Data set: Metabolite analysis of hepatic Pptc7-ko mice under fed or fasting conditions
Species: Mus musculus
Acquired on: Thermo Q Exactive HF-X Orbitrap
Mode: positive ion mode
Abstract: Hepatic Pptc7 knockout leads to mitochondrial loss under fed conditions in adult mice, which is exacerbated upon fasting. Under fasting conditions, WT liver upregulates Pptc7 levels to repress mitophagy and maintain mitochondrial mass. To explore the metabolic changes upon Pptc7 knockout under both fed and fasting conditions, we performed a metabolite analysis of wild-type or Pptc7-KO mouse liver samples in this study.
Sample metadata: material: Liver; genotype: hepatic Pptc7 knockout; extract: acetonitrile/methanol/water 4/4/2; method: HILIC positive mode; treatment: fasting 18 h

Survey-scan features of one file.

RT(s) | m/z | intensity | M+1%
490 | 225.207 | 3.4e5 | -
490 | 406.256 | 2.9e5 | -
490 | 341.305 | 2.6e5 | -
491 | 130.098 | 3.7e5 | -
491 | 125.107 | 7.6e5 | -
491 | 202.969 | 7.1e5 | -
491 | 120.966 | 5.0e5 | -
491 | 99.092 | 2.6e5 | -
492 | 468.308 | 9.3e5 | 20
492 | 144.081 | 3.4e5 | -
492 | 482.361 | 1.4e6 | 31
492 | 103.055 | 5.9e5 | -
492 | 286.036 | 4.6e5 | -
492 | 504.342 | 4.4e5 | -
492 | 300.290 | 4.3e5 | -
492 | 292.053 | 3.8e5 | -
492 | 368.039 | 3.4e5 | -
492 | 226.024 | 2.9e5 | -
492 | 327.063 | 2.7e5 | -
492 | 118.065 | 2.6e5 | -
493 | 274.201 | 1.5e6 | 13
493 | 192.159 | 7.5e5 | -
494 | 165.102 | 3.9e5 | -
494 | 160.133 | 2.9e6 | 8
494 | 358.259 | 1.7e6 | 20
494 | 140.068 | 5.8e5 | -
494 | 307.122 | 2.5e5 | -
495 | 360.274 | 2.0e6 | 23
497 | 124.087 | 9.1e5 | -
497 | 570.283 | 3.0e5 | 28
497 | 123.941 | 2.9e5 | -
497 | 130.106 | 2.7e5 | -
497 | 100.113 | 3.5e5 | -
497 | 209.092 | 3.5e5 | -
498 | 107.967 | 1.0e6 | -
498 | 526.314 | 5.9e5 | 26
499 | 172.119 | 2.9e5 | -
500 | 148.993 | 7.4e5 | -
500 | 170.129 | 6.8e5 | -
500 | 113.071 | 2.5e5 | -
500 | 282.167 | 1.7e6 | -
500 | 101.071 | 9.6e5 | -
500 | 240.109 | 4.9e5 | -
500 | 262.091 | 4.4e5 | -
500 | 498.283 | 2.8e5 | -
501 | 804.551 | 1.1e6 | 49
501 | 828.551 | 1.1e6 | 55
501 | 305.161 | 1.1e6 | 14
501 | 156.113 | 9.9e5 | 7
501 | 115.087 | 7.5e5 | -
501 | 796.524 | 7.1e5 | 40
501 | 334.055 | 6.6e5 | 12
501 | 85.077 | 4.5e5 | -
501 | 146.118 | 4.4e5 | -
501 | 862.554 | 3.5e5 | 51
501 | 844.525 | 3.3e5 | -
501 | 820.524 | 3.0e5 | 54
501 | 437.193 | 3.0e5 | -
501 | 342.336 | 2.9e5 | -
501 | 865.528 | 2.6e5 | 60
502 | 332.243 | 2.8e6 | 19
502 | 258.069 | 9.2e5 | 10
502 | 340.072 | 4.4e5 | -
502 | 318.077 | 3.3e5 | -
503 | 173.128 | 2.1e6 | 9
503 | 293.078 | 1.4e6 | 11
503 | 217.092 | 1.2e6 | 9
503 | 192.040 | 8.6e5 | -
503 | 277.101 | 7.6e5 | 18
503 | 386.867 | 6.7e5 | 47
503 | 271.096 | 5.4e5 | -
503 | 364.152 | 5.3e5 | -
503 | 405.128 | 4.1e5 | 19
503 | 342.170 | 3.9e5 | -
503 | 416.301 | 2.9e5 | -
503 | 74.072 | 1.4e6 | -
503 | 192.159 | 8.2e5 | -
503 | 329.142 | 5.9e5 | -
503 | 255.119 | 5.7e5 | -
503 | 794.548 | 5.2e5 | 46
503 | 133.099 | 4.8e5 | -
503 | 236.074 | 3.7e5 | -
504 | 750.522 | 1.7e6 | 54
505 | 245.222 | 9.1e5 | 16
505 | 502.280 | 5.2e5 | 29
505 | 416.058 | 2.9e5 | -
505 | 200.164 | 2.5e5 | -
505 | 177.102 | 1.7e6 | 12
505 | 529.980 | 6.5e5 | 73
505 | 190.097 | 5.8e5 | -
505 | 623.349 | 3.9e5 | 28
505 | 330.227 | 2.6e5 | -
506 | 316.212 | 1.8e6 | 17
506 | 161.107 | 7.4e5 | -
506 | 174.149 | 4.9e5 | -
506 | 173.071 | 4.0e5 | -
506 | 199.157 | 3.6e5 | -
507 | 124.087 | 8.5e5 | -
507 | 112.087 | 8.2e5 | -
507 | 73.077 | 2.5e5 | -
507 | 162.149 | 2.1e6 | 9
507 | 130.123 | 1.7e6 | 8
508 | 148.025 | 6.9e5 | -
510 | 199.101 | 4.1e5 | -
510 | 192.102 | 3.4e5 | -
512 | 265.177 | 1.0e6 | 13
512 | 249.061 | 7.4e5 | -
512 | 146.060 | 2.6e5 | -
513 | 159.092 | 1.5e6 | 12
513 | 284.099 | 9.9e5 | 11
513 | 152.057 | 8.5e5 | -
513 | 158.084 | 5.8e5 | -
513 | 98.097 | 1.3e6 | -
513 | 306.081 | 4.6e5 | -
513 | 613.282 | 4.6e5 | 34
514 | 168.149 | 2.0e6 | 10
514 | 304.212 | 1.4e6 | 14
514 | 268.152 | 6.3e5 | -
514 | 434.313 | 4.5e5 | 26
515 | 302.196 | 1.4e6 | 13
515 | 100.087 | 6.4e5 | -
515 | 258.069 | 6.2e5 | -
515 | 253.239 | 4.4e5 | -
515 | 340.072 | 3.3e5 | -
515 | 133.099 | 3.2e5 | -
515 | 255.119 | 3.2e5 | -
515 | 69.071 | 3.2e5 | -
515 | 108.081 | 3.0e5 | -
515 | 572.337 | 2.6e5 | -
515 | 80.050 | 2.5e5 | -
515 | 166.134 | 2.5e5 | -
515 | 139.098 | 1.7e6 | -
515 | 293.078 | 1.1e6 | 11
515 | 234.196 | 9.2e5 | 15
515 | 120.102 | 8.9e5 | -
515 | 102.092 | 6.0e5 | -
515 | 277.101 | 5.2e5 | 19
515 | 192.040 | 4.9e5 | -
515 | 114.103 | 3.5e5 | -
515 | 177.069 | 3.4e5 | -
515 | 113.108 | 3.1e5 | -
515 | 271.096 | 2.9e5 | -
515 | 126.066 | 2.5e5 | -
516 | 334.055 | 7.4e5 | -
516 | 140.118 | 3.6e5 | -
516 | 236.074 | 3.0e5 | -
516 | 318.077 | 3.0e5 | -
516 | 416.058 | 2.7e5 | -
517 | 220.181 | 3.7e5 | 22
517 | 200.997 | 7.3e5 | -
517 | 228.022 | 3.4e5 | -
517 | 169.986 | 3.3e5 | -
517 | 191.040 | 2.5e5 | -
518 | 199.001 | 1.9e6 | -
519 | 623.349 | 8.5e5 | 29
519 | 645.332 | 2.6e5 | -
520 | 659.405 | 3.3e5 | 36
520 | 158.118 | 8.0e5 | 9
520 | 621.333 | 3.8e5 | 34
521 | 199.999 | 2.4e6 | -
521 | 597.334 | 5.4e5 | 37
521 | 281.952 | 3.7e5 | -
521 | 433.004 | 3.1e5 | -
522 | 268.998 | 3.2e6 | -
522 | 164.074 | 7.6e5 | -
522 | 124.087 | 7.4e5 | -
522 | 351.001 | 6.1e5 | 10
522 | 595.318 | 2.8e5 | 30
524 | 201.052 | 5.2e5 | -
524 | 105.996 | 2.6e5 | -
524 | 245.016 | 3.7e5 | -
524 | 555.198 | 2.5e5 | -
525 | 202.119 | 8.1e5 | 9
526 | 189.135 | 3.3e5 | -
527 | 139.018 | 5.2e5 | -
527 | 154.084 | 3.6e5 | -
528 | 169.986 | 1.1e6 | -
528 | 140.068 | 5.2e5 | -
528 | 862.554 | 4.2e5 | 52
528 | 271.973 | 3.9e5 | -
532 | 278.955 | 4.4e5 | -
532 | 336.139 | 2.6e5 | -
532 | 85.029 | 2.5e5 | -
532 | 282.120 | 1.7e6 | 13
532 | 133.032 | 1.2e6 | 5
532 | 194.022 | 9.2e5 | -
532 | 206.027 | 6.1e5 | -
532 | 102.038 | 6.0e5 | -
532 | 104.053 | 4.3e5 | -
532 | 265.177 | 4.1e5 | 14
533 | 130.086 | 7.1e5 | -
534 | 201.052 | 2.9e5 | -
534 | 124.087 | 6.9e5 | -
535 | 288.180 | 3.0e5 | -
536 | 329.007 | 7.4e5 | -
536 | 426.988 | 6.7e5 | -
536 | 162.076 | 5.6e5 | -
537 | 304.008 | 9.8e5 | 11
537 | 404.993 | 5.5e5 | -
537 | 502.974 | 4.2e5 | -
